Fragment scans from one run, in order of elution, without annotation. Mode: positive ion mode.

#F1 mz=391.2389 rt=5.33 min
# Ion m/z;Abundance
149.0224;100
167.0329;11
391.2433;84

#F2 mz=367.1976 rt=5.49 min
# Ion m/z;Abundance
81.0697;3
98.9837;9
102.0488;3
108.0294;3
124.9365;43
137.1519;3
142.9473;10
233.8676;2
255.0714;28
265.1436;3
358.2157;3
367.1984;100

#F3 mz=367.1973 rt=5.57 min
# Ion m/z;Abundance
81.0693;2
85.9558;1
98.9836;12
109.0996;1
124.9368;39
142.9472;13
149.0499;1
235.1321;2
254.0942;2
255.0717;26
325.6739;2
367.1971;100

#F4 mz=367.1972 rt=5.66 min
# Ion m/z;Abundance
81.0901;1
98.9834;8
109.1010;1
121.0996;2
124.9367;40
142.9471;13
192.0331;1
233.1516;1
255.0718;28
260.9254;1
349.6788;1
367.1971;100

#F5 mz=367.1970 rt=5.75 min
# Ion m/z;Abundance
95.0847;1
98.9835;7
107.0133;1
109.1007;1
123.1155;1
124.9367;42
133.1003;1
135.1164;1
142.9471;12
177.9357;1
255.0715;30
361.2702;1
367.1975;100

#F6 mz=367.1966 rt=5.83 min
# Ion m/z;Abundance
83.9266;1
95.0848;1
98.9837;11
109.1003;2
124.9367;40
142.9471;11
147.1157;1
255.0717;33
348.0644;1
367.1968;100

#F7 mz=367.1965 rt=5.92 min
# Ion m/z;Abundance
83.0852;1
91.8643;1
98.9836;11
109.1005;1
124.9367;39
142.9472;13
255.0715;29
326.3416;1
367.1965;100

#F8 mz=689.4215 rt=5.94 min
# Ion m/z;Abundance
124.9367;17
142.9471;5
255.0715;16
367.1962;100

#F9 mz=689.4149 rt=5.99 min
# Ion m/z;Abundance
103.0859;2
124.9367;16
142.9471;6
255.0718;18
367.1960;100

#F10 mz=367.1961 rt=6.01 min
# Ion m/z;Abundance
77.9687;1
97.1005;1
98.9835;16
118.9710;3
123.0411;1
124.9367;38
142.9472;12
149.0961;1
241.0442;2
255.0440;1
255.0716;27
281.0740;1
326.3406;1
367.1953;100

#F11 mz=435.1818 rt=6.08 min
# Ion m/z;Abundance
124.9367;18
142.9472;8
255.0718;19
367.1486;3
367.1962;100

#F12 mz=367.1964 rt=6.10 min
# Ion m/z;Abundance
98.9835;13
111.1161;1
123.0408;1
124.9367;36
142.9470;11
255.0442;1
255.0716;29
367.1964;100

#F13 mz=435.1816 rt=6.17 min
# Ion m/z;Abundance
124.9367;18
142.9473;5
255.0716;18
367.1963;100

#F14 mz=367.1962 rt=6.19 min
# Ion m/z;Abundance
85.1005;1
98.9835;12
124.9367;39
142.9472;12
255.0716;27
278.7773;1
299.1225;1
326.3411;1
349.2772;1
367.1965;100

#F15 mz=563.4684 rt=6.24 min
# Ion m/z;Abundance
97.0916;3
111.0433;4
149.0953;2
153.0536;11
181.0482;11
181.1216;2
191.1052;7
209.1159;100
219.1000;4
237.1107;77
265.1807;3
293.1725;9
507.4015;4
539.0965;2

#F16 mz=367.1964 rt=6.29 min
# Ion m/z;Abundance
83.0850;1
98.9835;11
111.1158;1
124.9367;42
142.9471;13
255.0443;1
255.0717;30
299.1210;1
326.3416;2
367.1963;100

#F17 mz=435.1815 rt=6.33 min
# Ion m/z;Abundance
124.9367;15
142.9473;6
255.0715;16
367.1961;100
367.2433;2

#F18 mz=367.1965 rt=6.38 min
# Ion m/z;Abundance
91.8641;1
91.8690;1
95.0850;1
98.9835;9
109.1004;1
124.9367;42
142.9473;12
255.0717;31
367.1966;100

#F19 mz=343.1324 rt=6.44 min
# Ion m/z;Abundance
148.0230;5
253.1392;10
283.1500;32
292.0560;5
302.0753;8
313.1589;25
343.1291;100

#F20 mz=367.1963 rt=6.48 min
# Ion m/z;Abundance
83.0848;1
97.1008;1
98.9836;9
100.0953;1
124.9367;37
142.9472;13
162.9974;1
255.0718;30
287.1835;1
292.7307;1
326.3389;1
367.1968;100

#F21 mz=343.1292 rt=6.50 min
# Ion m/z;Abundance
91.8637;5
91.8691;6
108.8889;4
123.1162;5
139.8489;4
180.0381;4
253.1401;11
258.3041;4
283.1499;18
301.8115;4
313.1594;23
343.1291;100

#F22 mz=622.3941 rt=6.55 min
# Ion m/z;Abundance
85.1006;10
91.8675;3
327.0761;75
453.2163;41
579.3561;100

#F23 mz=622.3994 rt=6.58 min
# Ion m/z;Abundance
85.1007;14
103.0383;3
327.0760;91
453.2160;46
579.3561;100

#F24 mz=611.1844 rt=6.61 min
# Ion m/z;Abundance
91.0568;99
167.0543;32
239.0934;54
240.0942;28
268.9767;11
285.0078;66
286.0086;39
299.0596;43
300.0605;37
303.0180;12
355.0675;98
356.0684;100
374.0795;14
419.9927;16

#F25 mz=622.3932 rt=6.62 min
# Ion m/z;Abundance
85.1007;10
91.8663;4
94.9012;2
94.9096;2
97.9461;2
197.8874;2
314.9311;2
327.0761;81
383.8517;3
402.0103;2
453.2160;48
579.3558;100

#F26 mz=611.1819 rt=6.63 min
# Ion m/z;Abundance
91.0568;84
167.0543;32
239.0936;45
240.0941;25
268.9766;10
285.0079;49
286.0081;35
299.0599;37
300.0605;34
355.0677;71
356.0685;100
373.0782;11
374.0786;13
419.9931;15

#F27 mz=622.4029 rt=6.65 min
# Ion m/z;Abundance
85.1007;12
91.8675;3
103.0389;2
103.0597;2
123.1158;2
243.8765;2
327.0759;74
388.9133;2
421.7473;3
453.2152;46
536.2688;3
579.3561;100

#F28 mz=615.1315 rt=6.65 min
# Ion m/z;Abundance
90.9762;2
91.0568;9
93.0537;2
241.0911;3
287.0064;3
301.0571;3
302.0586;3
343.1292;25
357.0676;4
358.0653;7
359.0643;4
360.0643;3
411.1159;8
615.1358;100

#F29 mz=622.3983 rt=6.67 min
# Ion m/z;Abundance
85.1007;14
91.8663;3
93.0291;3
103.0382;4
110.0591;3
227.1796;3
255.2259;3
327.0757;87
351.9091;3
430.9558;3
448.4900;3
453.2169;44
464.0108;3
579.3559;100

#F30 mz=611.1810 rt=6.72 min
# Ion m/z;Abundance
91.0568;82
167.0543;29
221.0829;11
239.0934;46
240.0940;28
268.9764;10
285.0078;48
286.0080;36
299.0597;36
300.0602;33
355.0676;70
356.0683;100
374.0787;13
419.9927;16

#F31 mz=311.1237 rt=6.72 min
# Ion m/z;Abundance
91.8670;4
106.9495;3
142.9377;72
143.9265;2
167.9158;2
175.0328;2
181.0821;3
237.1072;3
239.0495;15
248.0142;2
270.2784;6
290.3213;3
293.2393;6
311.1243;100

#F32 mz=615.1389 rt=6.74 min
# Ion m/z;Abundance
90.9761;3
91.0570;7
126.8941;2
167.0546;3
241.0924;2
287.0056;4
301.0592;3
343.1291;27
357.0673;5
358.0653;8
359.0646;5
360.0648;5
411.1166;11
615.1355;100

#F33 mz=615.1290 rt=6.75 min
# Ion m/z;Abundance
90.9762;4
91.0570;5
126.8945;2
287.0060;3
300.0601;2
301.0581;2
311.1241;3
343.1291;35
357.0647;4
358.0677;5
359.0640;4
360.0676;2
411.1161;11
615.1356;100

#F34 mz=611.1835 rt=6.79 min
# Ion m/z;Abundance
91.0568;82
167.0543;32
168.0543;10
239.0934;44
240.0943;23
285.0080;46
286.0082;37
299.0597;38
300.0604;34
355.0677;68
356.0685;100
374.0787;14
418.9918;10
419.9931;11

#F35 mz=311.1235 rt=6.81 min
# Ion m/z;Abundance
142.9377;90
154.2029;2
175.0326;4
239.0511;12
270.2767;7
293.2377;3
311.1245;100

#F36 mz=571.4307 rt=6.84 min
# Ion m/z;Abundance
142.9376;2
367.1973;10
499.3351;14
514.3594;3
515.3674;100
539.4418;2
548.1268;2
571.4283;83

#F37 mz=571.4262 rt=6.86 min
# Ion m/z;Abundance
142.9372;2
367.1956;15
499.3354;10
514.3600;4
515.3671;100
571.4274;84

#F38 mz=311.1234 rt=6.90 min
# Ion m/z;Abundance
142.9377;87
175.0340;5
239.0509;22
270.2780;15
281.0626;5
293.2390;11
311.1230;100

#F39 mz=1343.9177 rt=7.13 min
# Ion m/z;Abundance
327.0759;6
383.1391;20
384.1411;8
439.2004;50
440.2028;20
495.1877;3
495.2624;100
496.2661;57
551.3252;52
552.3286;35
607.3877;48
608.3906;38
663.4495;64
664.4526;62

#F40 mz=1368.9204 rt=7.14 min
# Ion m/z;Abundance
327.0754;5
383.1385;14
388.4398;2
439.2004;42
495.1888;3
495.2626;100
495.3377;3
551.3246;45
607.3870;47
663.4500;66
837.4009;2

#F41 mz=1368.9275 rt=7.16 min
# Ion m/z;Abundance
158.8340;3
314.3092;3
317.0981;3
327.0769;4
383.1383;23
439.1999;46
495.2628;100
502.5269;3
551.3253;58
607.3872;54
622.8618;3
663.3378;5
663.4496;99

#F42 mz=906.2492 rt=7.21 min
# Ion m/z;Abundance
91.0568;94
91.8668;12
149.0440;14
167.0543;65
221.0832;21
225.0414;56
239.0932;90
285.0074;34
299.0602;89
344.9744;17
355.0681;82
359.0261;100
418.9936;15
429.0853;64

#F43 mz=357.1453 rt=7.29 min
# Ion m/z;Abundance
79.1098;4
83.0852;6
97.1155;4
159.0637;8
185.1522;8
237.0709;5
297.0928;53
297.1658;16
327.1755;100
357.1449;97

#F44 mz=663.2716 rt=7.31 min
# Ion m/z;Abundance
327.0761;10
343.1293;100
383.1385;18
384.1565;3
439.2004;29
495.2625;46
551.3249;24
607.3874;16
663.2675;27

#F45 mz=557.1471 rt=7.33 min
# Ion m/z;Abundance
210.7918;4
343.1290;11
420.7617;3
520.2397;4
557.1490;100

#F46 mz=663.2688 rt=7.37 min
# Ion m/z;Abundance
327.0757;7
343.1293;100
383.1387;12
384.1551;2
439.2005;17
495.2626;30
551.3251;16
607.3865;9
663.2684;30

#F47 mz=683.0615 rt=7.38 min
# Ion m/z;Abundance
90.9764;5
158.9636;2
343.1294;100
344.1335;4
384.1560;3
411.1162;36
411.1679;2
479.1042;14

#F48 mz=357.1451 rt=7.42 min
# Ion m/z;Abundance
83.0852;5
91.0568;4
91.8665;6
124.8763;4
159.0641;14
185.1519;5
237.0725;5
297.0927;44
297.1660;7
320.3813;4
327.1754;49
357.1448;100

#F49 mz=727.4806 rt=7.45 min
# Ion m/z;Abundance
102.9226;2
202.8158;1
206.1083;2
214.7481;2
458.0420;2
544.0341;1
685.4301;2
686.4351;37
727.4834;100

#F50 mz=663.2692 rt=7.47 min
# Ion m/z;Abundance
327.0765;5
343.1292;100
383.1376;9
384.1546;3
439.2011;14
495.2625;24
551.3236;15
607.3875;7
663.2687;32

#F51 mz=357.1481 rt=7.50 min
# Ion m/z;Abundance
83.0854;3
159.0642;8
297.0924;36
297.1649;5
327.1760;40
357.1449;100

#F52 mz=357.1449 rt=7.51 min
# Ion m/z;Abundance
105.0552;2
106.9850;3
159.0644;8
185.1532;5
259.7348;2
297.0922;37
297.1649;4
327.1755;28
357.1449;100

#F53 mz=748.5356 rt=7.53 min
# Ion m/z;Abundance
85.0756;4
85.1006;12
91.8683;3
96.1055;2
251.0451;3
282.1307;3
304.6708;3
327.0760;58
402.2000;4
453.2159;38
481.0381;3
579.3558;45
656.1483;3
705.4960;100

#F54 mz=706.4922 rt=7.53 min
# Ion m/z;Abundance
91.8647;3
327.0756;17
328.0779;4
343.1288;4
383.1385;26
439.2005;49
453.2129;2
454.2200;4
495.2625;100
551.3246;55
580.3580;6
607.3871;58
663.4496;30
706.4986;12

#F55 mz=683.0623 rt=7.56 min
# Ion m/z;Abundance
90.9761;4
158.9631;4
226.9505;3
343.1292;100
344.1357;2
384.1571;3
411.1164;38
479.1024;15

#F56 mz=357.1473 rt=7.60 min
# Ion m/z;Abundance
79.0699;2
91.0568;2
91.8679;5
111.9784;2
159.0646;4
184.9609;2
185.1542;2
270.1587;2
297.0922;22
297.1651;4
327.1762;18
328.9239;2
357.1452;100

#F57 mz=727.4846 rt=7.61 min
# Ion m/z;Abundance
78.0386;1
80.0791;1
80.8854;1
91.0570;1
159.1686;1
185.9809;1
192.0133;1
299.0587;1
301.0569;2
373.4110;1
386.8799;1
584.1202;1
686.4341;15
727.4874;100

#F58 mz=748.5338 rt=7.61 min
# Ion m/z;Abundance
85.0757;4
85.1009;8
91.8674;4
306.2571;2
327.0758;48
357.3188;2
434.1806;2
453.2153;37
479.4390;3
579.3558;41
680.0149;3
705.3730;6
705.4956;100
728.1699;2

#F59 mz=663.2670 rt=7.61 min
# Ion m/z;Abundance
91.8661;3
327.0772;6
343.1293;100
383.1380;13
439.2001;18
495.2629;29
551.3245;16
607.3888;10
663.2691;31

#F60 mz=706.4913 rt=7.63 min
# Ion m/z;Abundance
327.0756;22
328.0793;8
343.1302;6
383.1385;29
439.2004;57
453.2149;5
454.2181;7
495.1874;4
495.2627;100
551.3248;50
580.3589;5
607.3863;46
663.4500;35
706.5009;14

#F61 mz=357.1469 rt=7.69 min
# Ion m/z;Abundance
77.0186;2
83.0854;4
159.0647;3
164.0680;2
202.9859;2
217.7830;2
238.9039;2
297.0924;23
297.1685;3
318.2432;2
327.1752;16
357.1474;100

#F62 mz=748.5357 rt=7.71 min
# Ion m/z;Abundance
85.0756;4
85.1009;10
327.0758;45
453.2159;32
579.3569;40
705.4960;100

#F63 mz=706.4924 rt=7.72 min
# Ion m/z;Abundance
85.1007;3
327.0771;22
328.0801;9
383.1386;29
439.2006;50
453.2182;6
454.2196;8
495.2626;100
551.3245;51
579.3557;5
580.3600;12
607.3873;50
663.4488;36
706.4976;22

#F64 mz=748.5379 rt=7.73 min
# Ion m/z;Abundance
85.0755;4
85.1007;14
137.1726;2
327.0760;66
332.1375;2
343.1277;2
371.1485;3
453.2158;38
554.3447;3
579.3567;44
705.4958;100

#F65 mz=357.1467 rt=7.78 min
# Ion m/z;Abundance
159.0641;4
168.1999;2
177.2232;2
185.1535;3
237.0739;3
264.7058;2
297.0925;24
297.1644;2
327.1766;14
357.1452;100

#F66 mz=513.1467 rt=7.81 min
# Ion m/z;Abundance
142.9378;7
164.9197;4
321.2150;8
343.1310;2
365.2041;100
401.1707;55
407.4499;3
445.1605;41

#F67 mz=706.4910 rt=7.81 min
# Ion m/z;Abundance
91.8684;4
327.0767;30
328.0790;8
383.1392;31
439.2002;51
453.2159;5
454.2184;10
495.2628;100
551.3253;49
579.3549;4
580.3599;9
607.3888;42
663.4505;32
706.4998;17

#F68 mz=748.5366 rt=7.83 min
# Ion m/z;Abundance
85.0755;2
85.1007;10
91.8656;3
317.8577;2
327.0760;50
453.2159;34
579.3565;39
705.4965;100

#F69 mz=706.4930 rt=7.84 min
# Ion m/z;Abundance
85.1007;5
205.1527;3
327.0765;25
328.0796;7
383.1387;26
439.1998;52
453.2176;3
454.2187;8
495.2627;100
551.3247;47
580.3616;11
607.3865;44
663.4492;40
706.5003;22

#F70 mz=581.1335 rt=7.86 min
# Ion m/z;Abundance
142.9381;11
164.9201;4
321.2137;10
339.2245;3
365.2040;100
401.1708;63
445.1605;51
467.1422;9

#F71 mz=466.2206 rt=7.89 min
# Ion m/z;Abundance
299.2325;3
325.2119;82
343.2218;32
357.1083;2
357.1450;100
398.1712;3
425.1335;5
431.4110;2

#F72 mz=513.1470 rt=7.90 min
# Ion m/z;Abundance
142.9374;8
164.9195;6
321.2141;9
339.2235;3
365.2041;100
401.1710;49
445.1601;39
467.1418;3

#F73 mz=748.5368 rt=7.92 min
# Ion m/z;Abundance
85.1008;12
327.0760;55
453.2160;31
579.3560;38
609.7426;2
705.4958;100

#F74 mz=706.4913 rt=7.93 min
# Ion m/z;Abundance
91.8657;5
327.0757;24
328.0797;10
383.1391;26
439.2007;52
453.2163;8
454.2205;6
495.2627;100
495.3382;4
551.3256;55
580.3600;12
607.3878;54
663.4497;38
706.5005;34

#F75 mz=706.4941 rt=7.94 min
# Ion m/z;Abundance
327.0758;31
328.0796;11
357.1452;5
372.1629;4
383.1385;24
439.2007;49
453.2185;5
454.2194;8
495.2626;100
551.3246;54
580.3566;12
607.3878;49
663.4497;34
706.4961;29

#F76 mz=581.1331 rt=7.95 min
# Ion m/z;Abundance
142.9378;11
164.9195;10
197.0027;3
321.2136;12
365.2038;100
382.8732;3
401.1704;61
409.4615;4
413.0105;4
445.1596;50
445.2157;5
467.1420;8
475.3940;3
513.3820;4

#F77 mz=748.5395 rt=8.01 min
# Ion m/z;Abundance
85.1011;7
105.9911;2
203.9526;2
308.0231;3
327.0758;51
327.1138;3
453.2158;36
453.2706;3
506.2282;2
579.3566;39
649.8449;2
705.4960;100
731.3926;2
740.3657;3

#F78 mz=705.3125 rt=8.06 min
# Ion m/z;Abundance
90.9761;8
158.9626;5
164.9187;4
226.9506;10
357.1448;81
371.1603;100
569.0972;4
646.3519;3
659.9348;3
670.8730;3
696.7582;3
699.7102;3
700.2139;5
705.3071;83

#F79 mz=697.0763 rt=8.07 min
# Ion m/z;Abundance
90.9761;8
158.9632;4
220.9334;6
226.9501;3
288.9198;10
357.1448;100
425.1318;38
493.1190;17

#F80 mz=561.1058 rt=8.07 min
# Ion m/z;Abundance
90.9761;15
220.9332;17
288.9200;24
357.1447;100
425.1317;25

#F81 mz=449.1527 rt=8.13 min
# Ion m/z;Abundance
145.1006;3
281.0983;3
283.1134;4
288.9819;3
365.0847;6
381.0797;7
383.0949;18
385.1090;4
403.1207;36
408.1238;9
421.1314;51
426.1368;100
444.1477;29
449.1518;20

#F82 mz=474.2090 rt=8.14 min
# Ion m/z;Abundance
351.1250;5
387.1487;21
405.1593;100
410.1658;6
423.1697;20
428.1748;21
451.1916;3

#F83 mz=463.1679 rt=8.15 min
# Ion m/z;Abundance
91.8657;6
121.0641;9
165.0902;9
248.8987;8
254.9763;16
266.9115;7
268.9908;11
383.0958;22
397.1129;16
417.1375;11
435.1478;23
440.1524;100
458.1615;37
463.1684;14

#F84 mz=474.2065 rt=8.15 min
# Ion m/z;Abundance
351.1254;4
369.1372;2
387.1486;17
405.1592;100
410.1653;5
423.1695;19
428.1748;22

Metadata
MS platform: Q Exactive
Study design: Non-targeted LC-MS/MS of seawater dissolved organic matter and sea spray aerosol from a mesocosm experiment with induced phytoplankton blooms. Samples come from three blooms and replicate mesocosm tanks (MART A, B, C), with filter, PPL and methanol blanks.
Sample: run type: blank
Project: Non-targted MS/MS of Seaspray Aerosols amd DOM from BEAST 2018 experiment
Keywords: DOM, Seaspray, Aerosol
